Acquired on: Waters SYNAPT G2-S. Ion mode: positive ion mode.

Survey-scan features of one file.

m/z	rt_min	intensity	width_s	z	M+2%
400.341	2.75	4.9e3	17	-	-
466.285	2.75	1.4e3	30	-	-
741.525	2.75	1.3e3	38	-	-
552.284	2.83	3.7e3	17	-	-
154.098	2.83	3.5e3	12	-	-
761.449	2.83	2.7e3	55	-	-
150.055	2.83	2.2e3	30	-	-
803.533	2.83	2.0e3	30	-	-
583.270	2.83	1.9e3	30	-	-
816.493	2.83	1.8e3	47	-	-
533.339	2.83	1.7e3	101	-	-
742.532	2.83	1.5e3	42	-	-
645.310	2.83	1.1e3	21	-	-
823.538	2.89	6.0e3	21	-	-
193.108	2.89	5.8e3	21	-	-
795.509	2.89	5.5e3	25	-	-
319.115	2.89	4.9e3	35	-	-
737.448	2.89	3.1e3	17	-	-
631.346	2.89	2.4e3	37	1	-
159.008	2.89	2.1e3	21	-	-
627.297	2.89	1.9e3	38	-	-
495.217	2.89	1.4e3	37	-	-
671.319	2.89	1.4e3	38	-	-
740.075	2.89	1.4e3	35	-	-
751.117	2.89	1.2e3	84	-	-
167.082	2.89	1.1e3	21	-	-
169.134	2.98	4.4e3	71	-	-
109.076	2.98	3.4e3	21	-	-
751.229	2.98	2.7e3	33	1	-
125.071	2.98	1.9e3	21	-	-
677.184	2.98	1.7e3	89	-	-
407.167	2.98	1.5e3	51	-	-
715.346	2.98	1.4e3	16	-	-
742.070	2.98	1.3e3	21	-	-
666.141	3.04	4.2e3	42	1	59
156.084	3.04	3.1e3	17	-	-
693.159	3.04	2.8e3	35	-	-
465.261	3.04	2.3e3	21	-	-
671.330	3.04	1.9e3	33	-	-
631.315	3.04	1.6e3	30	-	-
628.175	3.04	1.5e3	54	-	-
366.158	3.04	1.4e3	30	-	-
719.367	3.04	1.4e3	30	-	-
367.156	3.04	1.3e3	25	-	-
339.263	3.04	1.3e3	16	-	-
324.326	3.04	1.1e3	64	-	-
263.096	3.10	4.8e3	30	-	-
650.167	3.10	3.6e3	71	-	-
466.264	3.10	1.3e3	25	-	-
306.305	3.10	8.9e2	76	-	-
450.267	3.18	4.0e3	47	1	-
652.164	3.18	2.4e3	136	-	-
274.201	3.18	1.8e3	17	-	-
309.257	3.18	1.3e3	47	-	-
161.132	3.18	1.1e3	30	-	-
550.384	3.24	4.0e3	33	-	-
652.408	3.24	3.3e3	26	-	-
552.401	3.24	3.0e3	26	-	-
253.118	3.24	1.7e3	30	-	-
538.163	3.24	1.1e3	131	-	-
514.304	3.24	9.8e2	43	-	-
300.128	3.24	8.6e2	30	-	-
526.327	3.33	7.8e3	30	1	-
550.327	3.33	7.8e3	30	1	-
548.364	3.33	6.8e3	26	1	-
580.278	3.33	6.6e3	25	-	-
485.263	3.33	4.6e3	26	-	-
591.323	3.33	4.4e3	30	-	-
538.384	3.33	3.3e3	30	-	-
487.278	3.33	3.3e3	26	-	-
442.351	3.33	2.8e3	30	-	-
740.461	3.33	2.6e3	22	-	-
396.189	3.33	2.3e3	21	-	-
671.337	3.33	2.0e3	35	-	-
572.365	3.33	2.0e3	26	-	-
750.560	3.33	1.7e3	37	-	-
627.470	3.33	1.5e3	26	-	-
670.333	3.33	1.4e3	33	-	-
207.032	3.33	8.8e2	35	-	-
221.139	3.33	7.7e2	42	-	-
119.036	3.39	3.7e3	21	-	-
131.002	3.39	3.4e3	21	-	-
191.023	3.39	3.1e3	21	-	-
332.243	3.39	3.1e3	21	-	-
197.129	3.39	2.6e3	80	-	-
705.129	3.39	2.5e3	106	-	-
258.110	3.39	2.4e3	26	-	-
666.384	3.39	2.4e3	51	-	-
501.234	3.39	2.3e3	25	-	-
623.437	3.39	2.0e3	21	-	-
500.226	3.39	1.8e3	26	-	-
619.272	3.39	1.7e3	30	-	-
781.146	3.39	1.7e3	169	-	-
496.306	3.39	1.6e3	26	-	-
267.647	3.39	1.4e3	21	-	-
485.255	3.39	1.4e3	47	-	-
701.408	3.39	1.2e3	21	-	-
536.368	3.39	1.0e3	30	-	-
460.251	3.47	8.1e3	38	-	-
590.193	3.47	7.0e3	26	1	-
599.437	3.47	5.5e3	26	-	-
515.313	3.47	4.9e3	37	-	-
508.338	3.47	4.6e3	30	1	-
574.220	3.47	4.2e3	33	1	-
125.000	3.47	4.1e3	43	-	-
205.064	3.47	3.7e3	33	-	-
508.373	3.47	3.5e3	38	-	-
500.285	3.47	2.4e3	63	-	-
440.336	3.47	1.3e3	42	-	-
335.236	3.53	3.5e3	30	-	-
476.312	3.53	2.5e3	21	-	-
646.331	3.53	2.0e3	33	-	-
594.306	3.53	1.8e3	30	-	-
644.375	3.53	1.7e3	38	-	-
626.365	3.53	1.4e3	30	-	-
266.999	3.53	9.1e2	35	-	-
482.359	3.59	4.9e3	35	1	-
592.251	3.59	2.3e3	59	-	-
688.341	3.59	1.9e3	50	-	-
522.278	3.59	1.5e3	89	-	-
139.051	3.59	1.5e3	21	-	-
419.255	3.59	1.2e3	30	-	-
120.081	3.59	9.6e2	71	-	-
191.049	3.67	7.3e3	30	-	-
195.113	3.67	2.3e3	25	-	-
707.128	3.67	1.6e3	97	-	-
340.292	3.67	1.5e3	85	-	-
233.079	3.67	1.3e3	102	-	-
484.280	3.74	6.9e3	30	1	-
564.247	3.74	5.7e3	47	1	-
524.273	3.74	4.3e3	55	1	-
627.532	3.74	4.3e3	30	1	-
468.307	3.74	4.3e3	26	-	-
578.202	3.74	3.6e3	42	-	-
508.280	3.74	3.4e3	30	-	-
664.342	3.74	2.9e3	35	-	-
481.232	3.74	1.8e3	35	-	-
415.036	3.74	1.7e3	139	-	-
241.235	3.74	1.1e3	64	-	-
647.338	3.74	1.1e3	25	-	-
497.208	3.74	1.0e3	42	-	-
636.247	3.74	1.0e3	50	-	-
464.312	3.82	4.9e3	30	1	-
462.297	3.82	4.3e3	50	-	-
356.070	3.82	2.0e3	161	-	-
125.071	3.82	1.9e3	55	-	-
625.515	3.82	1.9e3	68	-	-
623.501	3.82	1.7e3	38	-	-
624.349	3.82	1.6e3	30	-	-
642.359	3.82	1.4e3	30	-	-
124.025	3.82	1.2e3	46	-	-
586.230	3.82	1.1e3	38	-	-
812.538	3.82	8.1e2	21	-	-
500.276	3.88	5.0e3	38	1	-
599.501	3.88	2.6e3	30	-	-
558.233	3.88	2.5e3	35	-	-
337.274	3.88	2.3e3	47	-	-
460.282	3.88	2.3e3	25	-	-
808.510	3.88	1.8e3	64	-	-
466.263	3.88	1.5e3	47	-	-
282.279	3.88	1.3e3	33	-	-
612.293	3.88	1.3e3	47	-	-
430.089	3.88	8.1e2	63	-	-
518.262	3.96	6.9e3	35	1	-
514.229	3.96	4.5e3	21	-	-
288.216	3.96	4.0e3	21	-	-
114.066	3.96	3.3e3	21	-	-
516.245	3.96	3.2e3	30	-	-
687.314	3.96	3.0e3	30	-	-
558.241	3.96	3.0e3	25	-	-
822.533	3.96	2.6e3	33	-	-
562.229	3.96	2.4e3	38	-	-
538.233	3.96	2.3e3	38	1	-
556.217	3.96	2.3e3	30	-	-
546.295	3.96	2.1e3	42	-	-
780.148	3.96	2.0e3	161	-	-
506.262	3.96	2.0e3	33	-	-
762.214	3.96	1.7e3	143	-	-
431.275	3.96	1.6e3	21	-	-
537.164	3.96	1.5e3	165	-	-
542.247	3.96	1.4e3	35	-	-
742.071	3.96	1.2e3	38	-	-
579.207	3.96	1.1e3	25	-	-
521.206	3.96	9.9e2	50	-	-
796.522	4.02	7.4e3	30	-	-
476.274	4.02	6.8e3	25	1	-
516.303	4.02	6.2e3	50	1	-
530.203	4.02	6.0e3	25	1	-
844.521	4.02	5.7e3	30	1	-
343.044	4.02	5.4e3	26	-	-
820.521	4.02	4.9e3	26	1	-
305.014	4.02	4.8e3	26	-	-
527.092	4.02	4.7e3	21	-	-
267.058	4.02	4.4e3	21	-	-
320.988	4.02	4.3e3	26	-	-
556.280	4.02	3.6e3	59	1	-
708.124	4.02	3.3e3	35	1	78
724.099	4.02	2.8e3	38	-	-
780.543	4.02	2.8e3	47	-	-
548.273	4.02	2.7e3	51	-	-
